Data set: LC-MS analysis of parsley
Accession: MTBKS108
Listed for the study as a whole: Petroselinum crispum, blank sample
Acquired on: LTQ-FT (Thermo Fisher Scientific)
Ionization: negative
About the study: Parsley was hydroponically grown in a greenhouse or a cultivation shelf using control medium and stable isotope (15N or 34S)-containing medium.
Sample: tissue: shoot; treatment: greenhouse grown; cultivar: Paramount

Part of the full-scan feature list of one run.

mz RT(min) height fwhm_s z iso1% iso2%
617.2607 54.34 5.6e4 27 1 34 -
877.2756 54.34 4.8e4 22 1 42 27
529.1347 54.34 3.7e4 25 - - -
721.1756 54.34 3.7e4 31 1 38 -
813.2223 54.34 3.4e4 35 - - -
751.1893 54.34 2.8e4 17 1 39 -
547.1461 54.34 2.5e4 20 - - -
1011.2688 54.34 1.3e4 20 - - -
733.2328 54.43 4.4e4 14 - - -
666.1872 54.43 2.8e4 18 - - -
483.2465 54.43 2.0e4 25 - - -
437.2400 54.43 2.0e4 24 - - -
688.1831 54.43 2.0e4 14 - - -
695.3478 54.43 1.9e4 33 - - -
677.1859 54.43 1.1e4 35 - - -
587.1403 54.51 3.6e4 40 - - -
1231.3319 54.51 3.2e4 13 1 71 -
705.1641 54.51 2.8e4 23 - - -
920.3016 54.51 2.7e4 13 - - -
593.6717 54.51 2.6e4 23 - - -
827.2031 54.51 1.8e4 23 - - -
355.1763 54.51 1.7e4 18 - - -
457.2438 54.51 1.0e4 27 - - -
579.2292 54.57 1.3e5 18 1 29 -
535.2392 54.57 7.8e4 18 - - -
403.1973 54.57 5.7e4 18 1 22 -
993.3625 54.57 4.4e4 22 - - -
594.1313 54.57 2.5e4 18 - - -
1053.3209 54.57 2.1e4 27 - - -
585.2175 54.57 1.2e4 17 - - -
501.2340 54.57 1.0e4 39 - - -
951.3288 54.65 1.4e5 31 1 51 19
651.3220 54.65 7.7e4 22 - - -
997.3271 54.65 5.5e4 67 1 62 27
743.2171 54.65 3.1e4 44 - - -
873.2437 54.65 2.7e4 32 1 51 -
625.2132 54.73 5.8e4 17 - - -
771.3812 54.73 5.2e4 22 1 49 -
620.2369 54.73 1.9e4 31 2 64 -
1285.4831 54.73 1.7e4 35 - - -
811.2060 54.73 1.2e4 17 - - -
663.1548 54.79 2.8e4 18 - - -
593.3188 54.79 1.7e4 26 - - -
551.3430 54.79 1.5e4 54 - - -
531.2806 54.87 7.3e4 17 1 30 -
435.2234 54.87 3.4e4 17 - - -
957.2271 54.87 3.0e4 17 - - -
598.2801 54.87 2.8e4 13 - - -
481.2290 54.87 2.2e4 17 - - -
949.3333 54.94 9.7e4 39 1 47 -
627.2274 54.94 1.7e4 35 - - -
905.3459 54.94 1.6e4 31 - - -
1125.4379 54.94 1.5e4 40 1 56 -
669.1447 55.01 3.6e4 17 - - -
686.1307 55.01 2.8e4 17 - - -
1025.2865 55.01 2.6e4 17 - - -
773.2930 55.01 2.4e4 22 - - -
284.0326 55.01 1.8e4 22 - - -
723.0624 55.01 1.4e4 22 - - -
804.1915 55.01 1.1e4 34 - - -
1286.4681 55.01 1.0e4 39 - - -
535.2752 55.08 1.1e5 22 1 26 -
1096.2723 55.08 6.3e4 18 - - -
1007.4142 55.08 2.7e4 14 - - -
533.1991 55.08 1.4e4 18 - - -
835.2280 55.16 1.0e5 18 1 43 -
943.2655 55.16 9.4e4 18 1 52 -
577.1910 55.16 3.0e4 22 - - -
163.0402 55.16 2.3e4 26 - - -
427.1400 55.16 2.0e4 27 - - -
791.2380 55.16 1.9e4 18 - - -
575.2727 55.16 1.5e4 35 - - -
779.2186 55.24 3.8e4 36 1 47 -
307.0825 55.24 3.2e4 31 - - -
1037.4230 55.24 3.2e4 33 - - -
673.2493 55.24 2.6e4 18 - - -
659.2746 55.24 1.3e4 18 - - -
617.2623 55.31 6.3e4 18 - - -
597.2546 55.31 1.9e4 18 - - -
371.1253 55.31 1.6e4 18 - - -
875.2517 55.31 1.6e4 18 - - -
679.1498 55.39 1.2e5 18 1 37 -
635.1685 55.39 9.3e4 33 1 29 -
437.2395 55.39 2.5e4 24 - - -
1121.2708 55.39 1.9e4 13 - - -
483.2463 55.39 1.6e4 24 - - -
1299.2829 55.46 8.5e4 18 1 71 -
269.0459 55.46 3.3e4 145 - - -
313.0719 55.46 2.8e4 19 - - -
671.2201 55.46 2.3e4 36 - - -
1038.4284 55.46 1.6e4 27 - - -
679.3553 55.54 2.4e4 19 - - -
687.6963 55.54 2.2e4 23 - - -
721.1765 55.63 1.1e5 31 1 42 10
1003.2471 55.63 8.7e4 19 - - -
677.1857 55.63 3.3e4 30 1 37 -
905.3462 55.70 3.0e4 21 - - -
1269.3114 55.70 3.0e4 16 - - -
839.2009 55.70 2.8e4 24 - - -
1111.4235 55.70 1.9e4 27 - - -
531.2814 55.78 7.5e4 16 1 26 -
781.2914 55.78 4.7e4 16 - - -
662.2766 55.78 4.5e4 16 - - -
637.1542 55.78 2.3e4 22 - - -
615.2648 55.78 2.1e4 22 - - -
123.0370 55.78 1.2e4 22 - - -
659.2543 55.78 1.0e4 36 - - -
1211.2764 55.84 4.9e4 15 - - -
1303.3734 55.84 2.8e4 10 - - -
163.0402 55.89 1.1e5 29 - - -
571.1822 55.89 4.3e4 22 - - -
1144.2853 55.89 3.6e4 13 - - -
829.2206 55.89 3.0e4 13 - - -
425.1444 55.89 1.6e4 21 - - -
658.0579 55.89 1.0e4 33 - - -
469.1509 55.94 1.5e5 29 1 24 -
349.0933 55.94 1.1e5 25 1 18 -
1424.3587 55.94 4.8e4 13 - - -
739.2078 55.94 3.4e4 25 - - -
1423.3510 55.94 3.0e4 13 - - -
1153.2221 55.94 2.6e4 17 - - -
556.9546 55.94 1.6e4 21 - - -
1237.2895 55.94 1.5e4 17 - - -
556.9855 55.94 1.3e4 29 - - -
645.1769 55.94 1.1e4 21 - - -
614.9922 55.94 1.1e4 29 - - -
1115.7633 55.99 4.1e4 21 - - -
953.2676 55.99 3.9e4 15 - - -
836.2018 55.99 2.9e4 17 - - -
657.0552 56.05 3.5e4 22 - - -
1137.2467 56.05 2.4e4 18 - - -
595.0873 56.05 2.3e4 29 - - -
1087.2981 56.05 2.2e4 33 - - -
1121.2672 56.05 1.1e4 27 - - -
957.3002 56.12 4.5e4 22 - - -
679.3551 56.12 3.2e4 21 - - -
579.1116 56.12 2.9e4 33 - - -
919.3008 56.25 1.1e5 22 1 49 -
943.2646 56.25 1.1e5 22 1 53 -
819.2343 56.25 6.3e4 22 - - -
533.2033 56.25 2.5e4 18 - - -
577.1935 56.25 1.8e4 17 - - -
591.3372 56.25 1.2e4 42 - - -
951.3319 56.34 2.6e4 21 - - -
623.1335 56.34 1.1e4 21 - - -
635.1577 56.34 9.5e3 35 - - -
829.2176 56.42 7.4e4 16 1 45 -
551.1310 56.42 2.6e4 13 - - -
637.1532 56.47 5.0e4 27 - - -
653.1256 56.47 4.0e4 16 - - -
715.0960 56.53 4.0e4 16 - - -
1015.3449 56.53 2.7e4 13 - - -
1285.2648 56.58 6.3e4 19 - - -
1269.2919 56.58 5.4e4 19 - - -
427.1400 56.64 1.2e5 29 1 28 -
713.1448 56.64 6.1e4 22 - - -
553.1712 56.64 4.4e4 29 - - -
615.4852 56.64 3.5e4 22 - - -
191.0561 56.64 3.1e4 50 - - -
614.8473 56.64 2.8e4 19 - - -
719.1829 56.69 1.5e5 19 - - -
675.1922 56.69 8.9e4 13 - - -
123.0369 56.69 7.2e4 26 - - -
923.2683 56.69 4.9e4 13 2 100 -
614.9192 56.69 4.1e4 26 - - -
615.4469 56.69 3.2e4 16 - - -
614.8112 56.69 2.0e4 19 - - -
614.7732 56.69 1.7e4 19 - - -
615.0343 56.74 8.1e4 26 - - -
1266.3373 56.74 7.1e4 26 - - -
571.1829 56.74 6.8e4 26 - - -
509.1791 56.74 6.7e4 29 - - -
451.1246 56.74 6.4e4 22 - - -
614.9557 56.74 4.8e4 22 - - -
615.4130 56.74 4.3e4 26 - - -
615.5227 56.74 3.5e4 26 - - -
502.2930 56.74 3.5e4 51 - - -
425.1456 56.79 6.0e4 22 - - -
614.8829 56.79 3.6e4 26 - - -
307.0826 56.90 6.2e4 38 - - -
516.1493 56.96 7.2e4 32 - - -
1351.3296 57.00 1.5e5 18 2 151 -
1105.0047 57.00 6.0e4 22 - - -
556.9250 57.00 5.0e4 25 3 99 -
470.1538 57.05 9.7e4 44 - - -
1114.8611 57.10 7.8e4 25 - - -
557.0187 57.10 6.0e4 32 3 83 -
111.4281 57.10 5.9e4 29 - - -
556.9543 57.10 4.5e4 35 - - -
1114.3339 57.10 4.4e4 18 - - -
1114.5713 57.10 4.1e4 22 - - -
557.2981 57.10 3.6e4 32 - - -
1114.4408 57.10 3.2e4 22 - - -
556.8646 57.10 2.7e4 22 - - -
557.4189 57.10 2.2e4 32 - - -
1115.9473 57.16 1.3e5 29 - - -
223.0613 57.16 7.4e4 25 - - -
145.0294 57.16 2.3e4 16 - - -
557.2218 57.21 9.4e4 32 - - -
557.0286 57.21 6.3e4 32 - - -
